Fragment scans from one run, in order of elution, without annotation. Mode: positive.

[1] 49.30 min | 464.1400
{"peaks": {"149.0452": 0.25,"151.0417": 0.08,"167.0630": 0.06,"342.0228": 0.11,"343.0168": 0.55,"359.0301": 0.19,"360.0322": 0.15,"361.0259": 1.00,"398.1445": 0.06,"431.0865": 0.17}}

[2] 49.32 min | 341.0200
{"peaks": {"81.0842": 0.49,"95.0738": 0.54,"97.0864": 0.58,"109.1152": 0.50,"123.0509": 0.39,"137.0840": 0.29,"151.0988": 0.17,"165.2027": 0.09,"247.2708": 0.12,"249.3045": 0.27,"265.3100": 0.14,"267.3198": 1.00,"281.2097": 0.07,"323.3178": 0.19,"324.1193": 0.07,"325.0345": 0.64,"326.0489": 0.18}}

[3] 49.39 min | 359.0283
{"peaks": {"137.1293": 0.30,"184.0715": 1.00,"187.0189": 0.34,"283.2557": 0.39,"326.9218": 0.35}}

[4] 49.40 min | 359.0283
{"peaks": {"91.1006": 0.02,"173.0765": 0.05,"175.1463": 0.04,"177.1709": 0.04,"187.1152": 0.07,"241.1937": 0.05,"242.0696": 0.10,"243.1107": 0.06,"245.2260": 0.12,"264.2935": 0.05,"273.1510": 0.14,"275.3346": 0.02,"287.3442": 0.06,"303.2390": 0.08,"313.3389": 0.06,"315.2917": 0.09,"323.3887": 0.04,"330.3480": 0.05,"331.3318": 0.10,"341.2814": 1.00,"342.1435": 0.03,"342.9510": 0.06}}

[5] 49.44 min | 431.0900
{"peaks": {"98.9843": 0.04,"147.0657": 0.02,"149.0449": 0.32,"150.0438": 0.04,"151.0416": 0.11,"166.0950": 0.02,"167.0555": 0.08,"169.0525": 0.02,"225.0425": 0.04,"227.0393": 0.03,"324.9858": 0.02,"326.9846": 0.06,"341.0186": 0.11,"342.0182": 0.09,"343.0158": 0.61,"344.9955": 0.03,"359.0284": 0.16,"360.0289": 0.14,"361.0263": 1.00,"431.0870": 0.09}}

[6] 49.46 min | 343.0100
{"peaks": {"73.0577": 0.13,"82.0777": 0.07,"117.1142": 0.07,"121.1187": 0.04,"123.1528": 0.09,"139.1649": 0.07,"141.1050": 0.05,"171.0320": 0.08,"179.1857": 0.05,"223.0888": 0.06,"231.2679": 0.06,"243.1660": 0.15,"259.2615": 0.10,"265.2728": 0.10,"266.7918": 0.05,"283.0286": 0.08,"301.2721": 0.16,"324.3170": 0.15,"325.3922": 0.38,"326.3387": 0.19,"327.1524": 1.00,"328.1145": 0.51}}

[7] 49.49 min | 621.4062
{"peaks": {"107.0493": 0.16,"135.0805": 0.17,"163.1117": 1.00}}

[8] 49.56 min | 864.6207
{"peaks": {"653.8153": 0.03,"679.6543": 0.12,"680.7672": 1.00,"734.8685": 0.04,"767.8740": 0.02,"780.7061": 0.08,"805.5272": 0.03,"807.7427": 0.13,"830.7900": 0.02,"833.8118": 0.02,"847.8408": 0.08}}

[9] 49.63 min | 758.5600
{"peaks": {"184.0526": 1.00,"185.0690": 0.27,"186.0842": 0.11}}

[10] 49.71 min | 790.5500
{"peaks": {"184.1212": 0.07,"603.7208": 0.12,"604.7271": 0.18,"605.7106": 1.00,"648.6710": 0.04,"649.6713": 0.30,"692.6285": 0.03}}

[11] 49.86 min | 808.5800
{"peaks": {"184.0937": 1.00,"185.0671": 0.30,"186.0683": 0.12}}

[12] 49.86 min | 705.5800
{"peaks": {"184.0734": 1.00,"185.0771": 0.25,"186.0777": 0.10}}

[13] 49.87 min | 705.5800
{"peaks": {"184.0480": 1.00,"185.0537": 0.27,"186.0456": 0.09,"686.6281": 0.04,"687.6884": 0.12}}

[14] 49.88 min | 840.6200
{"peaks": {"653.6766": 0.11,"654.7087": 0.18,"655.7091": 1.00,"699.6674": 0.02}}

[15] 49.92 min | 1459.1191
{"peaks": {"703.6973": 0.51,"717.6898": 0.03,"756.6749": 0.71,"757.3397": 0.03,"770.7021": 0.08,"939.7240": 1.00,"940.5728": 0.03}}

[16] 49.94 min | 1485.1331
{"peaks": {"703.7635": 0.49,"704.7453": 0.25,"717.7979": 0.03,"730.7352": 0.06,"756.7740": 0.06,"782.1091": 0.05,"782.7972": 0.74,"783.7271": 0.39,"784.5165": 0.02,"796.7679": 0.08,"797.7562": 0.05,"886.8905": 0.02,"965.8103": 1.00,"966.7584": 0.57,"967.5311": 0.02}}

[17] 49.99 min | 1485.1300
{"peaks": {"703.6992": 0.49,"704.8005": 0.03,"717.7223": 0.03,"780.7605": 0.03,"781.8041": 0.06,"782.7086": 0.71,"783.3241": 0.04,"796.7505": 0.09,"963.8322": 0.04,"964.9595": 0.10,"965.7853": 1.00,"966.5811": 0.04}}

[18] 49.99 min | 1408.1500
{"peaks": {"98.9844": 0.04,"125.0000": 0.10,"184.0734": 1.00,"185.0771": 0.13,"186.0777": 0.03}}

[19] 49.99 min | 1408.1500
{"peaks": {"685.7582": 0.03,"686.7571": 0.03,"703.7620": 0.81,"704.7219": 1.00,"705.6794": 0.26,"717.7173": 0.03,"718.7216": 0.04,"886.8650": 0.52,"887.8342": 0.78,"888.7714": 0.26}}

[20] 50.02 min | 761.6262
{"peaks": {"184.1134": 1.00,"186.2366": 0.15,"357.1077": 0.08,"358.3438": 0.15,"447.3735": 0.08,"475.6941": 0.11,"483.5175": 0.07,"502.5372": 0.17,"504.2115": 0.08,"505.3534": 0.08,"506.4544": 0.19,"576.0309": 0.12,"576.7960": 0.20,"599.5692": 0.08,"602.9652": 0.08,"604.5936": 0.15,"620.6632": 0.72,"621.9358": 0.23,"634.2417": 0.14,"640.6495": 0.11,"677.7118": 0.09,"700.6766": 0.08,"702.4880": 0.17,"703.7698": 0.17,"726.2029": 0.08,"733.2214": 0.15,"743.6541": 0.47,"744.6573": 0.35}}

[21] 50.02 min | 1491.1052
{"peaks": {"104.0087": 0.04,"122.0789": 0.04,"125.0003": 0.07,"178.8695": 0.04,"184.0733": 1.00,"185.0779": 0.09,"223.8964": 0.05,"357.4054": 0.04,"438.0866": 0.04,"624.4072": 0.04,"730.8772": 0.04,"736.9993": 0.05,"836.5610": 0.04,"838.9822": 0.04,"867.4093": 0.04,"1162.4135": 0.06,"1286.2333": 0.03,"1286.7582": 0.15,"1297.7162": 0.12,"1298.4314": 0.15,"1398.6398": 0.05,"1406.5422": 0.05,"1460.0392": 0.04}}

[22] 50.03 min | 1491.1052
{"peaks": {"666.6849": 0.07,"686.5883": 0.06,"703.7534": 0.63,"704.6566": 0.23,"708.6569": 0.10,"721.6127": 0.05,"722.6803": 0.08,"734.6321": 0.08,"735.6122": 0.08,"758.7853": 0.11,"783.7950": 0.11,"784.6971": 0.13,"785.8016": 0.09,"786.6703": 0.08,"787.7837": 0.14,"788.7490": 0.80,"789.7129": 0.24,"798.7115": 0.15,"802.7766": 0.18,"803.6837": 0.11,"967.8802": 0.17,"968.9993": 0.09,"970.9802": 0.12,"971.7410": 1.00,"972.7701": 0.59,"973.6194": 0.07,"1011.9905": 0.10,"1388.2560": 0.07}}

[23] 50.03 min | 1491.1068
{"peaks": {"703.7130": 0.63,"704.6771": 0.35,"705.8171": 0.27,"706.8239": 0.32,"707.8480": 0.19,"708.8129": 0.20,"734.9327": 0.09,"756.7991": 0.09,"782.7393": 0.21,"783.6733": 0.47,"784.8309": 0.54,"785.7820": 0.47,"786.8282": 0.16,"787.7900": 0.34,"788.7727": 0.51,"797.8757": 0.13,"859.7894": 0.08,"965.5944": 0.11,"967.0417": 0.16,"967.8701": 0.36,"968.9056": 0.71,"969.8843": 0.54,"970.8782": 0.48,"971.9303": 1.00,"1074.6392": 0.10,"1231.3138": 0.21,"1431.1583": 0.12,"1432.2476": 0.10}}

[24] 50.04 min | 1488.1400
{"peaks": {"686.8812": 0.02,"703.1564": 0.02,"703.8892": 0.31,"704.7367": 0.50,"705.6978": 0.34,"706.7103": 0.09,"718.8260": 0.04,"719.7787": 0.03,"730.7889": 0.02,"731.7183": 0.03,"756.7664": 0.03,"757.7590": 0.02,"782.7363": 0.34,"783.7278": 0.85,"784.7314": 0.56,"785.6900": 0.12,"796.7423": 0.05,"797.7031": 0.08,"798.8418": 0.07,"799.6946": 0.02,"886.9410": 0.02,"887.9375": 0.03,"965.7765": 0.38,"966.8134": 0.94,"967.8079": 1.00,"968.7743": 0.23,"1428.3953": 0.03}}

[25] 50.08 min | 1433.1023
{"peaks": {"703.7354": 0.52,"717.7034": 0.02,"730.6971": 0.66,"744.7609": 0.07,"913.7253": 1.00}}

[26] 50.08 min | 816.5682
{"peaks": {"183.9911": 0.10,"544.4082": 0.03,"545.4495": 0.10,"546.5159": 0.13,"627.6902": 0.03,"628.6547": 0.10,"629.6346": 0.53,"630.6633": 0.33,"631.6465": 1.00,"632.5121": 0.04,"647.6100": 0.04,"675.7474": 0.03,"718.5253": 0.07,"756.6381": 0.02,"784.7687": 0.09,"798.8231": 0.08,"799.8568": 0.06}}

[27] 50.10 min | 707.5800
{"peaks": {"125.0000": 0.02,"184.0734": 1.00,"185.0771": 0.28,"186.0777": 0.22,"187.0812": 0.06}}

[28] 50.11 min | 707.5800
{"peaks": {"184.1083": 1.00,"185.1226": 0.33,"186.1067": 0.29,"187.1026": 0.08,"188.1014": 0.03,"689.6486": 0.13}}

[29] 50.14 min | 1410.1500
{"peaks": {"125.0000": 0.05,"184.0733": 1.00,"185.0770": 0.20,"186.0776": 0.10}}

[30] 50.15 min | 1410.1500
{"peaks": {"686.8180": 0.03,"687.7391": 0.03,"703.7640": 0.44,"704.7791": 0.92,"705.7539": 1.00,"706.7177": 0.58,"707.7666": 0.14,"718.7689": 0.05,"719.7668": 0.05,"720.8268": 0.03,"886.8123": 0.17,"887.8341": 0.54,"888.8441": 0.88,"889.8132": 0.68,"890.8319": 0.17}}

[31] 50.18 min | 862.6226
{"peaks": {"93.0713": 0.05,"137.0713": 0.08,"139.8832": 0.04,"164.8115": 0.04,"168.9347": 0.04,"182.1352": 0.04,"184.0732": 1.00,"185.0773": 0.10,"205.9407": 0.04,"207.9984": 0.13,"217.9095": 0.04,"235.0455": 0.08,"264.2682": 0.16,"300.2863": 0.04,"322.1503": 0.04,"386.7496": 0.04,"389.3833": 0.04,"403.8030": 0.04,"442.3737": 0.04,"446.0540": 0.05,"650.5195": 0.04,"658.5094": 0.04,"677.5491": 0.10,"721.6923": 0.04}}

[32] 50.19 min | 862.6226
{"peaks": {"520.6093": 0.35,"538.6414": 0.13,"628.7194": 0.03,"677.7079": 0.15,"682.7498": 0.02,"700.7610": 0.02,"730.7236": 0.05,"731.6986": 0.23,"745.6415": 0.03,"844.7537": 1.00,"845.5369": 0.04}}

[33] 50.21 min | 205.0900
{"peaks": {"117.0390": 0.68,"118.0564": 0.83,"121.1004": 1.00,"130.1678": 0.74}}

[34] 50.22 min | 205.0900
{"peaks": {"145.1808": 0.04,"149.1068": 1.00,"164.0603": 0.28,"188.1913": 0.06}}

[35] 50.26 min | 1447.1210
{"peaks": {"703.7532": 0.52,"717.7670": 0.04,"744.7209": 0.73,"758.7197": 0.09,"927.7612": 1.00,"928.4031": 0.06}}

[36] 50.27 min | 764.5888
{"peaks": {"184.0541": 0.17,"577.7434": 0.02,"578.6919": 0.03,"579.6602": 0.18,"623.6484": 1.00,"666.5526": 0.10,"705.7719": 0.02,"706.7034": 0.63,"707.5468": 0.02,"746.7611": 0.06}}

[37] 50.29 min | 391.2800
{"peaks": {"71.0773": 0.16,"113.0814": 0.38,"149.0103": 0.87,"167.0443": 0.18,"261.0453": 0.24,"278.1029": 0.03,"279.1942": 1.00,"373.4257": 0.05}}

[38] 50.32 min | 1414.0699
{"peaks": {"706.7684": 1.00,"707.6571": 0.97,"708.6157": 0.22,"720.6796": 0.13,"721.6638": 0.17,"722.6602": 0.04,"889.7244": 0.05,"890.7510": 0.08,"891.7423": 0.03,"1354.2026": 0.04,"1355.1986": 0.02}}

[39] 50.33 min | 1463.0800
{"peaks": {"706.6925": 0.85,"707.6808": 0.27,"720.7231": 0.13,"721.7347": 0.04,"756.6923": 1.00,"757.6543": 0.38,"758.6489": 0.02,"770.6978": 0.15,"771.7210": 0.06,"889.8016": 0.05,"890.7937": 0.02,"939.7374": 0.07,"940.7848": 0.03,"1403.2028": 0.04,"1404.2805": 0.04}}

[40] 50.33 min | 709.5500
{"peaks": {"184.1428": 1.00,"185.1353": 0.38,"186.1390": 0.24,"187.0515": 0.03}}

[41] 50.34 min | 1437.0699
{"peaks": {"706.7300": 0.91,"707.6996": 0.32,"720.7463": 0.14,"721.7275": 0.05,"730.7102": 1.00,"731.6946": 0.39,"744.7068": 0.15,"745.7079": 0.06,"889.7491": 0.04,"913.7633": 0.06,"914.7654": 0.03,"1377.2517": 0.05,"1378.2509": 0.04}}

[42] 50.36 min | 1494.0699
{"peaks": {"703.8475": 0.16,"706.7606": 1.00,"707.7488": 0.15,"709.6946": 0.10,"710.7997": 0.05,"711.9490": 0.05,"720.7108": 0.08,"756.9724": 0.05,"764.7202": 0.06,"770.6553": 0.05,"783.6976": 0.06,"784.9818": 0.21,"785.7628": 0.10,"786.8134": 0.48,"787.7916": 0.33,"788.7261": 0.60,"789.4446": 0.05,"790.6975": 0.07,"791.9127": 0.05,"801.8058": 0.10,"802.8525": 0.07,"974.0424": 0.15,"974.8531": 0.06,"1091.5542": 0.07,"1116.0320": 0.06,"1141.6959": 0.14,"1142.5135": 0.05,"1435.3452": 0.05}}

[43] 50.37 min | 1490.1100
{"peaks": {"706.6381": 0.66,"707.6527": 0.73,"708.6505": 0.16,"720.6583": 0.11,"721.6699": 0.10,"722.6864": 0.03,"782.6779": 0.76,"783.6921": 1.00,"784.6744": 0.25,"796.7392": 0.11,"797.7252": 0.14,"798.7244": 0.03,"889.8070": 0.04,"890.7751": 0.04,"965.7825": 0.03,"966.7194": 0.07,"1430.3057": 0.07,"1431.1868": 0.03}}

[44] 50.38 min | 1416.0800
{"peaks": {"98.9843": 0.03,"124.9999": 0.09,"184.0732": 1.00,"185.0769": 0.22,"186.0775": 0.12}}

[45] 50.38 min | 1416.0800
{"peaks": {"706.7365": 0.40,"707.7101": 0.94,"708.6594": 1.00,"709.6399": 0.50,"710.6655": 0.06,"720.6837": 0.06,"721.7239": 0.16,"722.6876": 0.15,"723.6694": 0.09,"890.7373": 0.05,"891.7571": 0.08,"892.7218": 0.05,"1356.1959": 0.07}}

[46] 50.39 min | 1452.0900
{"peaks": {"706.6955": 0.73,"707.6591": 0.82,"708.6614": 0.17,"720.6645": 0.12,"721.6599": 0.13,"722.6998": 0.03,"744.6992": 0.78,"745.6853": 1.00,"746.6738": 0.24,"758.6874": 0.11,"759.7238": 0.14,"760.7815": 0.04,"889.7775": 0.03,"890.7030": 0.06,"927.7526": 0.04,"928.7914": 0.08,"929.7942": 0.04,"1392.2178": 0.08,"1393.2457": 0.04}}

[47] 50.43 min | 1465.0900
{"peaks": {"706.7177": 0.53,"707.6940": 0.92,"708.6658": 0.55,"709.6554": 0.08,"720.7395": 0.09,"721.7936": 0.14,"722.7863": 0.10,"756.7111": 0.45,"757.7264": 1.00,"758.7079": 0.72,"759.6926": 0.16,"770.7163": 0.09,"771.7385": 0.18,"772.7277": 0.14,"889.8412": 0.03,"890.7745": 0.05,"891.7351": 0.05,"939.8923": 0.02,"940.8724": 0.06,"941.7975": 0.05,"1405.1727": 0.09,"1406.3099": 0.04}}

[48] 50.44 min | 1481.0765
{"peaks": {"472.5278": 0.02,"705.0653": 0.03,"706.6865": 1.00,"707.8150": 0.07,"708.8672": 0.04,"720.7401": 0.10,"726.7956": 0.05,"763.9272": 0.03,"774.7930": 0.04,"775.6541": 0.04,"776.7770": 0.67,"778.7891": 0.09,"779.9479": 0.04,"790.8958": 0.13,"791.8795": 0.03,"867.3362": 0.04,"889.8705": 0.06,"959.8760": 0.06,"960.9741": 0.02,"961.9084": 0.04,"989.1537": 0.07,"1000.5391": 0.02,"1091.0398": 0.09,"1128.8403": 0.16,"1129.6051": 0.33,"1422.3364": 0.02,"1423.1880": 0.06,"1463.6458": 0.03}}

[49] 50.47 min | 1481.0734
{"peaks": {"450.5153": 0.11,"527.7421": 0.06,"609.5717": 0.06,"666.7531": 0.11,"704.7151": 0.18,"706.6817": 0.17,"707.8888": 0.19,"725.4868": 0.10,"728.6780": 0.11,"772.7621": 0.06,"774.8103": 0.25,"775.7457": 0.13,"778.8069": 0.32,"830.3246": 0.13,"866.8353": 0.07,"898.6111": 0.07,"960.7903": 0.16,"972.6877": 0.05,"1000.9926": 0.20,"1078.6180": 0.07,"1090.6458": 1.00,"1091.4548": 0.09,"1099.0464": 0.06,"1103.4441": 0.08,"1128.6440": 0.53,"1129.4564": 0.09,"1202.0483": 0.05,"1404.4071": 0.11}}

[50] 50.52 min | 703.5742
{"peaks": {"184.0806": 1.00,"184.6810": 0.10,"685.7095": 0.14}}

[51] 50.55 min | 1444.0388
{"peaks": {"104.1071": 0.14,"124.9998": 0.11,"139.0158": 0.05,"163.0153": 0.08,"181.0258": 0.03,"184.0732": 1.00,"185.0771": 0.04,"198.0889": 0.24,"391.2244": 0.07,"419.2566": 0.06,"450.2974": 0.54,"451.3007": 0.10,"474.1930": 0.05,"476.1922": 0.02,"478.3286": 0.42,"479.3320": 0.08,"502.2256": 0.06,"523.4698": 0.08,"636.1995": 0.03,"709.3754": 0.02,"768.4514": 0.07,"769.4490": 0.04,"770.4454": 0.04,"1234.5756": 0.03,"1258.8237": 0.02,"1285.1561": 0.03,"1296.8110": 0.11,"1297.7971": 0.03}}

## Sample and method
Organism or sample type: Mus musculus; MERS coronavirus
Acquired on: LTQ Orbitrap Velos
Preparation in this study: MPLEx chloroform/methanol extraction of lung homogenate; lipid (organic) phase analysed by LC-MS/MS on an LTQ Orbitrap Velos, positive mode, HSS T3 column.
Method: lipidomics LC-MS/MS positive mode, LTQ Orbitrap Velos, HSS T3
Dose: 5x10^4 pfu
Strain: C57BL/6J-hDPP4
Material: lung
Time: day 2
Treatment: icMERS-CoV MA1 infection, 5x10^4 pfu
Dataset: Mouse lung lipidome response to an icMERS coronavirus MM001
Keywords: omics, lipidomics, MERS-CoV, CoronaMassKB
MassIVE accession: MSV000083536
